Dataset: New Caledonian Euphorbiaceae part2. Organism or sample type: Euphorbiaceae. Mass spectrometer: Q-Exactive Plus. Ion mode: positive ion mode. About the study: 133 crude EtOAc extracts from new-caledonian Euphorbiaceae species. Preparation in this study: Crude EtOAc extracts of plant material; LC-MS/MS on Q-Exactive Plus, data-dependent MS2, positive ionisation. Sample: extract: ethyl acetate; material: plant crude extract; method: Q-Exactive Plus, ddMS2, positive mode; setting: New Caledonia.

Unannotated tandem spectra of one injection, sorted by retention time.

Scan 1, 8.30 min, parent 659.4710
659.4703 100; 376.2025 1;
375.1988 2; 321.1672 1

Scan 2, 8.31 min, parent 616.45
616.4482 100; 331.1729 3

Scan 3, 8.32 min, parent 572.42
572.4216 100; 287.1465 4

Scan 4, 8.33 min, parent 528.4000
528.3954 100; 243.1204 3

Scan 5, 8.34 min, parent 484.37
484.3693 100; 199.0943 2;
64.0868 3

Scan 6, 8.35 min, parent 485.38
485.3779 100; 95.0861 1;
89.0602 1; 57.0704 1

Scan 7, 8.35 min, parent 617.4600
617.4574 100; 332.1780 1;
65.8853 1

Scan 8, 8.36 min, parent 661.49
661.4841 100; 660.4736 37

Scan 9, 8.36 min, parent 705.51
705.5105 100; 704.4995 25

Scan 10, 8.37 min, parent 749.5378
749.5344 100; 64.4060 3

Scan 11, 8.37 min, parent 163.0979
163.0978 100; 146.0714 5;
140.0818 5; 136.0870 39;
123.0791 6; 122.0715 94;
121.0763 7; 121.0640 7;
120.0560 6; 113.9639 9;
110.0715 3; 107.0857 4;
97.0765 4; 95.0609 12;
82.0531 4; 81.0453 73;
68.0502 3; 54.0346 83

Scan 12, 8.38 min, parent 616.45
616.4476 100; 331.1721 4;
133.0859 1; 89.0601 3

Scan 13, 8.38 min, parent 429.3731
311.2943 21; 219.1379 5;
205.1224 13; 191.1065 13;
177.0911 13; 175.1120 6;
166.0942 5; 165.0910 100;
164.0834 9; 163.1116 16;
149.0960 10; 109.1015 5;
95.0861 8; 85.1017 8;
81.0704 7; 71.0862 15;
69.0705 5; 57.0706 18

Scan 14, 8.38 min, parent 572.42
572.4222 100; 287.1467 4;
89.0602 2

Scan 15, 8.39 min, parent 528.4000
528.3956 100; 243.1203 3;
89.0603 2; 63.9992 3

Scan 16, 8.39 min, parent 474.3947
325.2534 32; 205.1591 23;
201.1639 36; 187.1483 27;
175.1485 25; 157.1225 53;
147.1168 23; 145.1012 25;
135.1171 24; 125.0964 50;
121.1013 29; 109.1016 36;
107.0860 26; 97.1016 100;
95.0862 39; 85.0654 40;
83.0862 38; 69.0706 23

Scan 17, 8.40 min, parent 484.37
484.3694 100; 199.0946 1;
89.0602 3; 81.0704 1

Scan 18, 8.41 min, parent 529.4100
529.4068 100; 89.0603 1

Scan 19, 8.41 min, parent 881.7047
881.6962 100; 597.4329 3;
96.7672 1; 81.0705 1;
63.8658 5

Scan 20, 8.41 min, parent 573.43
573.4325 100; 288.1515 1;
89.0603 1; 65.8891 1

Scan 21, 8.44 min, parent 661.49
661.4857 100; 89.0603 1

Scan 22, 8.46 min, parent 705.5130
705.5108 100; 89.0601 2;
81.0703 1; 57.0705 1

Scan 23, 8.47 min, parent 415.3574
415.3576 77; 397.3461 62;
379.3354 23; 175.1119 54;
159.1169 32; 157.1012 27;
147.1167 25; 135.1168 29;
121.1014 25; 109.1015 43;
107.0858 28; 97.1016 44;
95.0859 98; 83.0860 30;
81.0704 100; 71.0861 34;
69.0705 32; 57.0706 36

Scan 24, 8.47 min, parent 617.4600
617.4589 100; 177.0548 2;
95.0860 1; 93.0699 1;
89.0603 2; 57.0705 1

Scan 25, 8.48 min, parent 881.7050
881.6962 100; 597.4311 4;
81.0704 1; 65.8839 1

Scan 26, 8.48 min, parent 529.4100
529.4067 100; 95.0859 1;
89.0601 2; 81.0703 1;
67.0549 1

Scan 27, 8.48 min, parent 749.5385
749.5317 100; 95.0856 1;
89.0602 1; 58.0657 1

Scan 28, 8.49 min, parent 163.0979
163.0979 100; 146.0712 5;
140.0820 7; 136.0871 41;
123.0804 7; 122.0716 100;
121.0764 6; 121.0641 7;
120.0560 5; 113.9640 5;
110.0713 3; 107.0861 3;
97.0765 5; 95.0609 12;
82.0530 4; 81.0453 75;
68.0502 2; 54.0346 91

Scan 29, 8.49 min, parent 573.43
573.4330 100; 89.0604 2;
63.8860 7

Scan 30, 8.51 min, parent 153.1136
153.1134 100; 136.0870 34;
126.1023 4; 112.0874 68;
111.0920 27; 111.0802 15;
110.0717 26; 109.0764 9;
97.0764 6; 95.0609 19;
85.0766 15; 72.0813 4;
72.0451 3; 71.0610 7;
70.0658 19; 69.0454 7;
68.0501 8; 59.0611 4
